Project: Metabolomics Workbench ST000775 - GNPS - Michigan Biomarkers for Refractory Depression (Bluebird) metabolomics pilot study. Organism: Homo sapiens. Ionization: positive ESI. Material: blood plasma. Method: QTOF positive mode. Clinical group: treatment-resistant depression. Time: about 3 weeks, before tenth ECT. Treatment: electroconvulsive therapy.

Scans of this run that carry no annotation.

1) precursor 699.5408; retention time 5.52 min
184.0751   7
195.0338   6
195.0482   2
253.0814   4
253.0955   5
369.3596   1
494.5097   6
505.4333   2
516.4699   16
579.5100   3
579.5474   1
601.5166   1
640.4531   13
640.4823   9
664.4922   1
699.5408   100

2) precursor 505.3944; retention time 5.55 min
59.0625   100
167.0674   7
167.0793   4
191.1075   6
195.0393   5
203.1005   3
209.0745   4
217.1127   5
398.0641   6
427.3441   3
427.3645   3
427.3820   8
445.3670   22
447.3777   9
470.3535   4
470.3756   16
487.3848   14
505.3973   97

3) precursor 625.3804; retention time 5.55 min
116.9671   9
195.0346   100
237.0861   8
431.1081   3
431.3483   5
431.3944   2
625.3841   33

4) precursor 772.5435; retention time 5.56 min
184.0734   15
429.3830   1
496.3452   1
653.4741   1
653.5123   1
711.4926   1
711.5377   1
712.5405   12
770.0963   1
772.5453   100

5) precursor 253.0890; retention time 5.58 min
59.0628   40
88.9378   3
114.9518   2
116.9682   71
134.9783   6
152.9883   3
195.0359   100
253.0880   10

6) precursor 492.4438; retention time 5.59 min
59.0594   7
100.1125   14
149.0989   4
165.0890   6
195.0325   7
251.0381   31
298.2529   3
307.1093   38
307.1334   11
363.1746   71
419.2332   79
429.3774   67
462.2741   10
475.2573   3
475.2945   100
475.3398   15
492.4428   53

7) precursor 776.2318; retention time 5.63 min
146.9805   2
147.0652   2
149.0450   3
167.0596   1
184.0721   10
207.0326   3
221.0854   2
223.0636   5
266.9989   8
281.0519   22
297.0836   6
341.0177   16
355.0707   45
371.1022   47
389.1087   5
415.0380   3
429.0879   22
445.1198   25
489.2166   3
503.1120   19
519.1349   3
519.1505   2
571.4724   3
593.4495   28
593.4943   2
717.4459   30
718.4636   2
730.5170   4
730.5435   7
741.1578   2
741.2022   14
741.5498   1
754.5250   2
774.1008   1
776.2302   100

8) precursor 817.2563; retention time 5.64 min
59.0627   11
184.0707   1
195.0238   1
219.1772   5
220.1713   1
355.0745   1
429.0247   1
470.2363   1
564.3333   2
605.0338   2
623.0255   3
623.0563   1
632.3113   1
698.4607   1
712.5348   1
730.5366   9
744.4751   4
758.5525   3
759.5668   4
759.6063   1
800.5256   4
817.2574   100

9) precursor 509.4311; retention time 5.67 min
59.0629   64
195.0331   21
261.1796   11
293.2099   3
315.1552   3
449.0032   7
449.1079   14
451.3748   27
509.4252   100

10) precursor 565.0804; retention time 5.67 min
116.9676   2
195.0359   23
268.9444   2
310.9967   3
329.0064   9
353.0406   4
371.0544   100
565.0844   10

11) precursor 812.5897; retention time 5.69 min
184.0735   18
502.3307   2
627.5377   6
752.4957   3
752.5343   2
754.5367   100
794.5853   3
812.5903   83

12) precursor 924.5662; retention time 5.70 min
184.0732   11
730.5367   100
924.5643   33

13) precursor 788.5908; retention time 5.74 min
184.0743   18
594.4928   2
730.5361   100
788.5924   28

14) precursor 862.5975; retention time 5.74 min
184.0731   11
219.1709   2
780.5504   2
802.5246   2
804.5540   100
862.5875   26

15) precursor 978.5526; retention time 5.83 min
116.9704   10
177.0275   3
184.0715   7
185.0769   4
195.0373   95
721.4957   7
725.5653   4
778.5303   4
778.5696   7
784.5754   42
784.5964   15
802.5107   6
978.5585   100

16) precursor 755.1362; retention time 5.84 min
184.0732   100
185.0747   10
667.4846   4
703.5649   12
725.5321   35
725.5720   31
731.5013   12

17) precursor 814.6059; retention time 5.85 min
184.0736   14
756.5530   100
814.6036   15

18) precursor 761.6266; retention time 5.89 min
184.0735   31
703.5729   100
761.6242   14

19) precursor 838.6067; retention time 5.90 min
184.0733   13
780.5509   100
838.6038   15

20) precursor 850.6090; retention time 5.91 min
184.0714   12
780.5497   4
780.5871   2
792.5521   100
850.6003   26

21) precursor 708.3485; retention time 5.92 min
125.0025   5
184.0746   100
185.0757   32
185.0869   8
186.0774   15
186.0877   8
187.0800   25
188.0838   4
350.2383   13
350.2544   3
359.2576   5
359.2776   3
428.3877   3
525.5173   41
691.4766   11

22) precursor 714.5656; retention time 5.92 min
184.0735   40
520.5091   4
542.4891   27
573.4913   14
666.4839   39
667.4658   3
685.0193   3
703.5756   100
704.5727   5
714.5576   19

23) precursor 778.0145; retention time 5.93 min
146.9826   12
184.0724   84
185.0787   9
282.0491   5
355.0688   5
505.0992   8
542.4912   42
542.5266   4
543.4890   6
573.4917   20
573.5137   5
595.4673   100
595.5099   4
646.4728   5
666.4827   50
666.5190   19
667.4749   12
704.5923   10
719.4315   7
719.4453   22
719.4662   43
719.4894   38
719.5377   7
725.5492   42
726.5355   7
726.5585   25
726.5953   7
756.5136   8
756.5507   62
756.5858   5
756.6013   8
757.5425   40
758.5479   13
771.4822   8
775.4171   5
776.0027   5

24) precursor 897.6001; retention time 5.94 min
184.0736   20
703.5735   100
897.5979   19

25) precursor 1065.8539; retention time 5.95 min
184.0742   12
542.4871   3
666.4695   4
666.4911   4
703.5721   100
703.6251   8
704.5671   5
725.5294   12
725.5616   48
726.5580   3
780.5631   3
1062.3701   3
1065.8442   19
1065.8691   10

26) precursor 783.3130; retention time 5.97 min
124.9999   4
184.0737   100
185.0767   24
781.0566   9

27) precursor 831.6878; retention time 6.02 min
124.9995   1
184.0730   56
185.0763   5
637.4929   2
647.4961   1
648.4962   4
744.5520   12
772.4844   4
828.9025   2
831.6924   100

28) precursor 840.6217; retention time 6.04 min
184.0736   13
782.5680   100
840.6213   15

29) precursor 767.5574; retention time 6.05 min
146.9817   8
184.0735   12
562.4913   18
583.4689   9
584.4728   53
626.5131   4
707.4574   6
708.4676   100
709.5598   4
729.5829   6
730.6210   3
751.5696   7
752.5833   8

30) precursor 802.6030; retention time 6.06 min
184.0737   19
219.1744   18
220.1789   8
597.4839   3
619.4705   36
743.4619   33
744.5531   100
785.5242   4

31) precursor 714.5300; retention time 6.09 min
184.0733   19
573.4857   62
679.5627   2
714.5294   100

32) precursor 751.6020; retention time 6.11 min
568.5059   68
692.4987   100
749.1643   3

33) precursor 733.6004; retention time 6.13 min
125.0007   4
184.0746   100
185.0771   29
731.1985   7

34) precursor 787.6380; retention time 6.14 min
184.0733   48
185.0782   4
478.3360   4
551.3354   3
668.4925   11
668.5272   2
727.5360   7
727.5709   33
728.4866   5
729.5894   100
729.6567   3
752.5786   2
770.5650   7

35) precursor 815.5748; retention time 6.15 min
184.0739   25
757.5579   5
806.5693   100
807.5722   84
808.5780   5
815.5788   7

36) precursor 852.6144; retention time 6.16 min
184.0743   13
355.0643   2
794.5679   100
807.5760   5
808.5809   3
852.6029   38

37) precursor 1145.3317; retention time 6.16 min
184.0764   6
668.5027   3
727.5869   9
728.5504   9
729.5879   50
751.5555   3
751.5723   12
754.4983   18
754.5420   23
756.5504   3
765.0698   6
770.4879   9
770.9561   6
806.5494   9
806.5754   6
807.5433   19
808.6028   9
828.5447   12
829.5547   17
1041.5461   7
1145.3364   100

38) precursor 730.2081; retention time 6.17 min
184.0736   100
185.0777   10
712.5825   3

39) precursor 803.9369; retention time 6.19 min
184.0737   94
185.0770   11
603.5231   2
621.4777   3
745.4771   4
745.5219   4
745.5665   4
782.5695   94
783.5715   100
784.5799   30

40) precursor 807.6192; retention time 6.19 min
86.0983   4
125.0004   10
184.0738   100
184.8506   3
184.9637   7
185.0762   37
496.3391   3
497.3412   4
551.3298   3
624.5023   3
804.9830   22
